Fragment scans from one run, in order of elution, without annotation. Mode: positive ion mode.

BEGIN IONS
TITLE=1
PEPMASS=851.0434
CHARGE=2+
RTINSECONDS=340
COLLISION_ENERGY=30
166.1592 11
184.0731 100
202.1074 30
266.2484 29
285.1822 13
568.3646 11
809.5049 35
810.0062 36
810.5015 16
851.0421 89
END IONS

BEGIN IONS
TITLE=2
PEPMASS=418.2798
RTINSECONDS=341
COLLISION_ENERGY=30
53.3850 25
59.0602 62
88.1120 100
END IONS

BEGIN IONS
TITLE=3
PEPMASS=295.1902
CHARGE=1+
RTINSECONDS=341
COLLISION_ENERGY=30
67.9283 88
148.0747 97
288.1220 100
END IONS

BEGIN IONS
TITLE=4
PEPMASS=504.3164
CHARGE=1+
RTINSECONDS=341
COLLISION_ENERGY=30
72.0328 75
88.1122 100
123.1162 64
133.9589 60
319.3949 68
END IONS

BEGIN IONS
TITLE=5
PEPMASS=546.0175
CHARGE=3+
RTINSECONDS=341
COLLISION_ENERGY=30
244.7161 63
284.1826 63
534.0266 69
534.3589 100
717.9587 94
END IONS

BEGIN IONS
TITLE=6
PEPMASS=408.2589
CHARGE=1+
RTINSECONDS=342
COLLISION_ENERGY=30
64.9057 76
64.9098 69
99.0438 96
113.0594 100
133.9389 81
240.8649 72
291.0204 80
END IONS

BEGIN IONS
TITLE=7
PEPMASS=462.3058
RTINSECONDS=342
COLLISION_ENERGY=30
59.0603 66
65.0843 35
88.1120 100
89.0167 42
102.1279 72
114.0032 34
123.9288 36
242.9660 33
336.9885 39
END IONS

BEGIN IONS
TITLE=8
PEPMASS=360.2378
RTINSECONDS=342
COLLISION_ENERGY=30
53.7270 32
60.8285 30
88.1120 87
112.9623 30
135.3884 40
329.4996 34
360.2335 100
END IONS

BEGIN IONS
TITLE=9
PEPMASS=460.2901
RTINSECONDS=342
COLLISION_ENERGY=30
88.1121 100
119.0856 88
135.0811 42
193.1382 40
END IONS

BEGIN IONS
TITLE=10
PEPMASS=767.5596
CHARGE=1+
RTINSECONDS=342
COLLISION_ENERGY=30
101.2176 5
167.7392 5
184.0731 100
230.4040 5
344.8935 6
464.2831 14
END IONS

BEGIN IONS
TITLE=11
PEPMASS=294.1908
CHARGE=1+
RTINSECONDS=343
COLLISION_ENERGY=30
50.5143 100
53.6538 87
64.2916 87
67.3861 89
69.2402 87
117.4211 96
END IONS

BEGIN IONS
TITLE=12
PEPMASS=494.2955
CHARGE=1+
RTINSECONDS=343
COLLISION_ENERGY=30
63.1693 91
102.8865 91
142.3499 93
159.6859 94
291.5739 100
END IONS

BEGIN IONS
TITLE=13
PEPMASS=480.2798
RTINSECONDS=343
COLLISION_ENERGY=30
51.3299 43
57.4220 44
62.6196 43
73.5478 50
88.1121 100
134.3992 44
142.2066 49
273.5983 46
END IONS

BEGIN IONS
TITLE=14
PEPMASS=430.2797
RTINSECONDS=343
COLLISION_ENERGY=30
59.0602 36
88.1121 100
312.8632 34
404.9894 36
END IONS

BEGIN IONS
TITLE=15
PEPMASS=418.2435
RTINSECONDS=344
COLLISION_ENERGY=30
70.9035 41
74.0960 46
88.1121 100
101.0592 43
223.2168 36
END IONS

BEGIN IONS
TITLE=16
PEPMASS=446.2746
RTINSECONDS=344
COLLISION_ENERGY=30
59.0601 38
68.6090 32
88.1121 100
102.1273 48
406.6257 35
END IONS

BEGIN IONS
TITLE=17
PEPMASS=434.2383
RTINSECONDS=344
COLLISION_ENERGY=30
60.1616 40
65.4604 41
88.1119 100
93.5049 35
336.2279 37
END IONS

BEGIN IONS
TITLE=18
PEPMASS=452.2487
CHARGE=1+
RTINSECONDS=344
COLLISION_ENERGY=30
59.0607 54
89.0594 67
133.0860 100
204.7999 64
END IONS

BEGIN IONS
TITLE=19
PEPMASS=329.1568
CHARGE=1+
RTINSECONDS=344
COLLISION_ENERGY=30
59.0604 100
107.9138 49
255.1220 55
329.1564 82
END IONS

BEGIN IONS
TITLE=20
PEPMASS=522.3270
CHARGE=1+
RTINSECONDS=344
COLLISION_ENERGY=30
88.1120 100
124.4238 100
149.1345 94
END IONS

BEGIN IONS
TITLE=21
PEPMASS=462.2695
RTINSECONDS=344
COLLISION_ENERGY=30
88.1119 100
97.0645 37
99.0439 49
102.1275 58
252.1681 36
403.1628 36
END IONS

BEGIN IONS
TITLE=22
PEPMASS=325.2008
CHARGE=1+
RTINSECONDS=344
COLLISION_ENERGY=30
57.1765 100
81.2372 80
123.0800 81
179.3564 77
220.7827 87
END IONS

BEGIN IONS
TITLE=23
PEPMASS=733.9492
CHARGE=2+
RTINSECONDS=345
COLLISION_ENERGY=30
166.1587 32
184.0741 17
216.1227 28
467.3094 13
533.3316 18
608.9011 13
715.9594 100
716.4635 65
1265.7666 23
1266.7650 16
END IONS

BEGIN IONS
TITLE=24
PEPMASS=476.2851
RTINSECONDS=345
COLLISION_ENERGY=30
59.0603 100
59.8239 43
88.1119 79
92.3130 44
END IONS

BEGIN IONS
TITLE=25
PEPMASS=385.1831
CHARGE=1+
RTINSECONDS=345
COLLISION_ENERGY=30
55.9327 65
69.0950 50
88.1121 100
97.0647 75
109.0648 78
123.0813 48
295.9155 53
END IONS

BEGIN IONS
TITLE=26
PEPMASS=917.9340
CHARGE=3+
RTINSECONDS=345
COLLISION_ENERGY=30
202.1076 22
385.2687 15
485.2871 12
617.9119 11
618.4129 15
817.5318 12
917.9353 100
1151.7429 15
1284.8320 17
1285.3199 12
END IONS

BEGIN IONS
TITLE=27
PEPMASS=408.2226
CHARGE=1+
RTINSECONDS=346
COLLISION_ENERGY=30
54.0733 67
97.0643 87
99.0438 100
126.8763 69
145.9021 71
222.7996 63
377.3650 66
END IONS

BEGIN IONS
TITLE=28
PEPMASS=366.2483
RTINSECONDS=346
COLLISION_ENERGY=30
57.0703 100
81.0347 99
235.0394 92
255.2942 96
END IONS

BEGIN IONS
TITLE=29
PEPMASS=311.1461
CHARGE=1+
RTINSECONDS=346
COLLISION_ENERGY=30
84.1016 68
109.1016 72
112.9600 75
202.9663 76
311.1436 100
END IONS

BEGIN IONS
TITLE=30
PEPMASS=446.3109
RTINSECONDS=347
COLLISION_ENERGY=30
72.4844 32
88.1119 100
102.1272 44
107.0858 31
131.5352 37
154.4111 32
160.2811 32
180.4518 34
END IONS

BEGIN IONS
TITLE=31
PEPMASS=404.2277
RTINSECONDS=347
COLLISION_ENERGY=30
60.0804 28
66.2739 28
84.1441 30
88.1119 100
156.2823 28
END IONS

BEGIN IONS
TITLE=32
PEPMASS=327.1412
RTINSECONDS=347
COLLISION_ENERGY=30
71.2457 100
END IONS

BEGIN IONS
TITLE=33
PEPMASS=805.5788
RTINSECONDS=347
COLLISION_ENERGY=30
86.0965 4
184.0522 3
184.0732 100
185.0763 10
622.4515 3
END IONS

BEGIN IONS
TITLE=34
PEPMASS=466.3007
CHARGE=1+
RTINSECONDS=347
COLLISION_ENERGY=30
51.5265 85
59.0604 79
69.9350 84
107.8163 100
111.3531 86
140.8208 82
END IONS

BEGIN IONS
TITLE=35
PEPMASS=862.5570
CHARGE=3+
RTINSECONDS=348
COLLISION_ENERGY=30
184.0732 100
202.1080 12
216.1231 15
284.1839 8
633.4479 12
679.4912 26
757.4432 24
803.4822 8
816.5148 17
862.5541 35
END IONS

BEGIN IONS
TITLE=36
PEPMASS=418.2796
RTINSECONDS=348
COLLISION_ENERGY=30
74.0964 48
88.1119 100
95.0852 38
99.0439 40
114.8893 31
388.1788 38
END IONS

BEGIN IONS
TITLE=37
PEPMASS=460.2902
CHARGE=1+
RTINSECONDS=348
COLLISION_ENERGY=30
59.0604 32
74.0948 34
88.1119 82
102.1274 58
119.0856 100
136.8387 37
208.7975 33
END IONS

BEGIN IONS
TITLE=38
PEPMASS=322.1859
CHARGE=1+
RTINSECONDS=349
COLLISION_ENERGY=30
52.6740 74
53.7166 71
55.5928 98
64.9766 100
END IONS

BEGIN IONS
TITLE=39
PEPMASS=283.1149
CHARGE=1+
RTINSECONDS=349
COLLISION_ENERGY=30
74.9646 52
188.2025 50
209.0813 61
283.1148 100
END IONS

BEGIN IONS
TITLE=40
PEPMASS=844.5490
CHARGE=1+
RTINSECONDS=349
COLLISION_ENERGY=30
184.0731 100
185.0774 3
661.4792 22
662.4896 2
785.4709 3
END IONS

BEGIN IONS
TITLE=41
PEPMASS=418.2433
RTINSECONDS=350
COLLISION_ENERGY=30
88.1124 100
97.0647 63
252.9969 42
362.1976 55
END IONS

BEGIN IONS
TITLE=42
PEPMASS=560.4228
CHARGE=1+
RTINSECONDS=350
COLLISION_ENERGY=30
73.2540 3
81.5636 3
88.1118 100
96.5741 3
122.6153 4
269.6637 3
326.1441 3
END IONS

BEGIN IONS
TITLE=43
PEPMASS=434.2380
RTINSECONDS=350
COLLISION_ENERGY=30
59.0602 42
81.1373 29
82.6467 29
88.1120 100
117.1512 35
160.6954 32
END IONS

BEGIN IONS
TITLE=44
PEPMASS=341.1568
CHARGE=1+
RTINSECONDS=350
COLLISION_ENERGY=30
103.0526 51
169.0852 57
209.0784 56
275.0724 54
341.1547 100
END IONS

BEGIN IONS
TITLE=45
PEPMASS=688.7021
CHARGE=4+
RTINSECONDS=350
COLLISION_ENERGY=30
202.1083 13
284.1866 13
334.7291 19
476.8183 14
601.0657 13
663.6849 13
688.7011 100
856.5414 14
868.5590 17
1001.6370 13
END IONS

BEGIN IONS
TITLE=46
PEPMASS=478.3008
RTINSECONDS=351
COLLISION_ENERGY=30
59.0602 10
88.1118 100
114.1565 6
131.9107 6
END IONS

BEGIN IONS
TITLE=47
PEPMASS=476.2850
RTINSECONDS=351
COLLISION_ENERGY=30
85.0945 62
88.1119 100
123.0798 79
231.0729 71
END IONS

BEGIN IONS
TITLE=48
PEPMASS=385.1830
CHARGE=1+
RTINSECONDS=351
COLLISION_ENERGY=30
59.0603 62
88.1120 90
97.0648 86
109.0646 100
123.0415 77
END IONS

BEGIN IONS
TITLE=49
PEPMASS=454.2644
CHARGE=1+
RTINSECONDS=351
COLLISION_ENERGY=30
88.1116 100
303.6441 98
END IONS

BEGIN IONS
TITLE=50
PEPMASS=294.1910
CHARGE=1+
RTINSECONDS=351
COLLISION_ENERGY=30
52.2411 83
73.3282 78
117.4491 100
189.8495 74
END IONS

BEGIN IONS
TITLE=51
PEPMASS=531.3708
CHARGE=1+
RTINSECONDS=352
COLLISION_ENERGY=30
59.0602 100
88.1119 8
208.2659 7
END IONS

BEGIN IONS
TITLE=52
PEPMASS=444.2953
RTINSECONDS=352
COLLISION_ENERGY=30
51.3139 57
59.0604 59
59.1626 42
88.1119 100
116.1710 48
123.0810 48
215.2799 46
END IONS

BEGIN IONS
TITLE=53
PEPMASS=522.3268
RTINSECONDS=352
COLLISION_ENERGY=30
59.0604 94
99.8821 89
177.8329 100
232.2778 98
END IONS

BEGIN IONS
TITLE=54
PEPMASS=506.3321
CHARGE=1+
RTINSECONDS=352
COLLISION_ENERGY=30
59.0603 47
88.1120 100
97.0648 40
102.1266 39
112.8979 35
123.0801 62
133.1764 36
144.9711 39
243.7336 36
417.9332 46
END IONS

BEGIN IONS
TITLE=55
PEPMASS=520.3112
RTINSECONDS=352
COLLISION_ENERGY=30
59.0603 100
66.8960 48
88.1118 93
99.0433 58
137.1490 51
509.6063 59
END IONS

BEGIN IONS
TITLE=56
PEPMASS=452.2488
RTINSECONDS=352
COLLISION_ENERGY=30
133.0860 100
140.1146 85
232.8824 81
239.1494 93
END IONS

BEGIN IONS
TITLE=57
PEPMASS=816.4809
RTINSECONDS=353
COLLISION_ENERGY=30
86.0963 4
184.0732 100
END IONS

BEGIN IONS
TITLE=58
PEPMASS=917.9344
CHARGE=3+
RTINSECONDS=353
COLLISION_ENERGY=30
202.1071 13
476.3141 9
517.3552 8
618.4100 9
759.4980 8
817.5398 8
817.8718 8
917.9367 100
1151.7310 9
1284.8236 9
END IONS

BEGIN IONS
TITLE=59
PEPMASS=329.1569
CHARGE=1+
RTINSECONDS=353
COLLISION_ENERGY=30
53.9051 59
59.0601 79
62.9178 58
123.0998 59
298.2553 66
329.1575 100
END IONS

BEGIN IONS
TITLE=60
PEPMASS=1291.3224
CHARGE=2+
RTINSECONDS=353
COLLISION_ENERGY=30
184.1699 15
202.1074 26
216.1228 55
285.1814 19
298.2017 16
367.2607 17
385.2704 16
499.3009 20
1291.3292 100
1292.8257 17
END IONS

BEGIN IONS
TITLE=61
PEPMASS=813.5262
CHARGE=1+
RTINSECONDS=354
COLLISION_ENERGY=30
86.0964 4
124.9995 3
184.0732 100
185.0766 11
END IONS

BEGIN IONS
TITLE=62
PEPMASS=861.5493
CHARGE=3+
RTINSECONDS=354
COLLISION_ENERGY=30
184.0733 29
202.1065 21
216.1229 48
284.1859 11
285.1811 13
485.2872 9
768.4681 9
861.5577 100
1143.2225 13
1200.2505 9
END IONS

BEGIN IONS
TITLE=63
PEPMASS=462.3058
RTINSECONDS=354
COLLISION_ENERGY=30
59.0604 58
88.1119 100
97.0648 69
102.1275 84
194.1067 37
241.8249 37
253.2158 40
END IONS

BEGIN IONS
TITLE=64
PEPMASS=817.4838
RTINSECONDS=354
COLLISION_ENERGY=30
86.0962 4
184.0731 100
185.0767 12
END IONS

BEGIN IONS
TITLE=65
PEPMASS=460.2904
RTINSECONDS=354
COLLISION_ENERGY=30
52.9300 28
59.0603 43
62.0244 34
88.1120 82
119.0856 100
375.2327 31
452.2592 28
END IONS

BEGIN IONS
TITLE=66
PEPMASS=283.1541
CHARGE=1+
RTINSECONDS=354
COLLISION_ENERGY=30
117.9315 61
140.0852 62
141.0571 70
283.1505 100
END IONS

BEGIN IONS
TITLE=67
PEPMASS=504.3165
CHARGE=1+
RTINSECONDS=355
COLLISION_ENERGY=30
59.0604 49
88.1121 100
104.0827 47
153.0915 52
END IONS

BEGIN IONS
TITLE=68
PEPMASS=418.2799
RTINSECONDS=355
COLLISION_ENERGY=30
59.0601 53
67.9371 52
73.8761 56
74.0962 51
88.1120 100
98.1340 48
99.0441 67
END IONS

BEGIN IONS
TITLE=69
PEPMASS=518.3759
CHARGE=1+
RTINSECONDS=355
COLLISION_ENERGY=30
59.0605 48
79.0616 43
88.1118 62
89.9098 42
99.0641 46
102.0913 46
123.1173 82
202.1069 59
285.1892 48
361.1910 100
END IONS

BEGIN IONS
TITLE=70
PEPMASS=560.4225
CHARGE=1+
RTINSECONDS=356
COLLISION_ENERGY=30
60.5261 21
71.5083 23
81.7115 23
88.1119 100
100.7213 23
329.8620 27
424.9604 24
END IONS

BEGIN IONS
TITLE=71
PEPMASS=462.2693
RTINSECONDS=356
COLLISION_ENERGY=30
51.9291 44
88.1120 100
102.1270 61
103.8566 45
139.0655 40
160.8252 37
332.0424 40
END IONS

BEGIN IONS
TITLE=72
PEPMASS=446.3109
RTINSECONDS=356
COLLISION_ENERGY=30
59.0604 37
88.1120 100
96.9554 24
146.9945 24
END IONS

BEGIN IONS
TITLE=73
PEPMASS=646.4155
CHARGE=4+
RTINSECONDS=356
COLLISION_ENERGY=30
202.1073 37
216.1230 45
284.6836 15
285.1831 12
334.7280 26
391.7436 15
476.3198 11
485.2832 23
592.8887 12
646.4157 100
END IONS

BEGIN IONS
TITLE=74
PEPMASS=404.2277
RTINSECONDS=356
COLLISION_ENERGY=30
54.9268 36
83.0206 29
88.1120 100
97.0645 46
102.1277 29
END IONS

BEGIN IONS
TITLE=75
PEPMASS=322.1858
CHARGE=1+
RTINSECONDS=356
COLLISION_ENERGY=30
113.1636 100
149.4789 91
281.4867 90
299.1219 91
END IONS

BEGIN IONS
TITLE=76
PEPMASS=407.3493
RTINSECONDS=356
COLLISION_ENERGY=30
70.4677 25
110.6694 25
146.4207 21
210.8631 23
259.8001 20
407.3489 100
END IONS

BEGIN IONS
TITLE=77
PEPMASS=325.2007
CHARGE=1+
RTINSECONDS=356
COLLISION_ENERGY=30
55.1614 100
70.8410 97
END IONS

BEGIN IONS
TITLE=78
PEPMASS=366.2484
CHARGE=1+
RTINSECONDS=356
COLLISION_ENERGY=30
120.5948 97
128.9747 100
214.8973 89
303.4335 94
END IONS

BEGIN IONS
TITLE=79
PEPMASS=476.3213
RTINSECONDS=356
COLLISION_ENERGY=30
51.2837 53
51.8714 46
72.1704 51
73.8900 52
88.1119 100
END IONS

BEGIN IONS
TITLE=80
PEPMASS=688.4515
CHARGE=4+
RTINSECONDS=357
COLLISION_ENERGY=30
202.1074 47
285.1836 27
334.7290 31
476.3167 36
506.6669 27
601.3928 36
688.4564 100
860.0523 23
860.5551 21
868.5593 23
END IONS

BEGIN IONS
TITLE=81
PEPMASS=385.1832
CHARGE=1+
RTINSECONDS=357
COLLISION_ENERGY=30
88.1118 78
97.0648 100
177.1847 67
205.7951 61
255.1230 74
378.2065 67
END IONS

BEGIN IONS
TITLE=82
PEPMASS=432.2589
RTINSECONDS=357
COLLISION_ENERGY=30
88.1119 100
160.0521 21
293.9852 23
343.0671 23
END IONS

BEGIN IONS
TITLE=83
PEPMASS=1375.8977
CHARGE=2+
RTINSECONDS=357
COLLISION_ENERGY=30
202.1074 15
285.1820 19
385.2707 30
467.3494 14
1084.2115 14
1184.7617 12
1225.7950 16
1375.9037 100
1377.3987 20
2285.4365 18
END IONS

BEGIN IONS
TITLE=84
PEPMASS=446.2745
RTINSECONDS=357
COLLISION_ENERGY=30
59.0602 52
88.1119 100
102.1274 68
333.4053 36
END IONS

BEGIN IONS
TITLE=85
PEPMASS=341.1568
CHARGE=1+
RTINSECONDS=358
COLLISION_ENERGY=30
59.9951 97
79.9725 85
230.7679 97
341.1573 100
END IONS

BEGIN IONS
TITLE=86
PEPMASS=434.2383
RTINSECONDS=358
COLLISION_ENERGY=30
88.1121 100
97.0645 67
104.9735 44
117.1511 42
219.1884 38
248.8000 46
353.7683 41
END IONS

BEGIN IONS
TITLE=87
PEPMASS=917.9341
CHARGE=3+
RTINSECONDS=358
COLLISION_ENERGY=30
202.1073 15
284.1865 8
285.1816 13
385.2716 10
517.3555 9
617.9109 12
817.5453 11
817.8729 8
917.9372 100
1434.9150 8
END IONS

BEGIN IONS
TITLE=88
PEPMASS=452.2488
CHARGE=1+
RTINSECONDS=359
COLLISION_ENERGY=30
89.0599 62
133.0859 73
266.7451 54
352.3570 100
381.1827 59
END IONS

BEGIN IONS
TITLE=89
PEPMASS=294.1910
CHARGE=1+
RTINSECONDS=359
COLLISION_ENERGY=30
62.0235 72
74.9246 100
141.9688 84
143.9866 83
151.2001 76
END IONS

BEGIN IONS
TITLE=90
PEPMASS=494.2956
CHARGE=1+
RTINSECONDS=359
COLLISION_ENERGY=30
88.1120 100
140.0187 67
245.0170 73
459.1938 69
END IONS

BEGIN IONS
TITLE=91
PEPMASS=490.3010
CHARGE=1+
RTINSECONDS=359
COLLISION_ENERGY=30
88.1120 64
221.9806 15
318.8458 15
321.1271 18
322.1301 16
377.1888 47
378.1906 100
394.9712 17
413.1577 17
434.2520 30
END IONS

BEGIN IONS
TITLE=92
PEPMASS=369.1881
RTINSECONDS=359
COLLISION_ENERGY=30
73.4849 87
80.2664 91
90.8755 84
99.0438 100
209.0807 96
END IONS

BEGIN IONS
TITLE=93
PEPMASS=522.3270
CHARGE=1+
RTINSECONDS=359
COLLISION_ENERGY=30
72.0574 47
88.1117 100
99.0439 68
312.3524 56
END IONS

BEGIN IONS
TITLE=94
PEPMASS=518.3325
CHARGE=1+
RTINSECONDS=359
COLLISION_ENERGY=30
59.0602 79
88.1119 100
123.1173 53
131.9782 47
202.1089 62
END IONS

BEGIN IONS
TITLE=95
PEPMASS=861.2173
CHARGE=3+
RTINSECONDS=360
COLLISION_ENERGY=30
184.0735 63
202.1076 30
216.1227 35
284.1865 15
285.1823 20
485.2853 16
617.9078 16
790.1772 15
790.5109 15
861.2234 100
END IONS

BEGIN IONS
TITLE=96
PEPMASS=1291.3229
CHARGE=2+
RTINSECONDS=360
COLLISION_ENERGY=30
184.1695 22
202.1069 21
216.1227 33
285.1811 27
298.2002 21
385.2691 23
499.3008 15
568.3630 15
1184.7798 14
1291.3304 100
END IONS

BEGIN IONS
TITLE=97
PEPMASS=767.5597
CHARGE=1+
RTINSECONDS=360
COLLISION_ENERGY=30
84.0811 15
139.1133 7
166.1593 12
184.0730 100
222.2137 7
223.2205 7
263.8508 6
464.2819 29
END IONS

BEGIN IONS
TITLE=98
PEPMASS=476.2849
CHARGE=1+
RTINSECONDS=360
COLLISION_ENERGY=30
88.1119 19
102.9424 13
111.0812 13
291.1148 28
347.1766 100
397.7241 13
403.2397 43
411.8484 15
END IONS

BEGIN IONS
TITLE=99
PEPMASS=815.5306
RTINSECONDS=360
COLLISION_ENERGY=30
86.0964 3
125.0001 2
184.0731 100
185.0766 12
186.0766 5
END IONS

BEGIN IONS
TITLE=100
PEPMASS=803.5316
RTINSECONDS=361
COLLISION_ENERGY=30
86.0963 5
124.9993 4
166.1590 3
184.0731 100
185.0766 21
186.0778 11
768.4932 9
END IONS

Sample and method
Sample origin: Caenorhabditis elegans
Mass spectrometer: Thermo Orbitrap ID-X Tribrid
Sample: method: positive mode lipidomics, C18; material: whole worms (day 1 adults); genotype: osm-8(dr170) ptr-23(dr180) double mutant; medium: NGM plates with OP50, 51 mM NaCl; time: day 1 adult; chromatography: Reversed phase; Thermo Accucore Vanquish C18+ UHPLC (100 x 2.1mm, 1.5um)
Dataset: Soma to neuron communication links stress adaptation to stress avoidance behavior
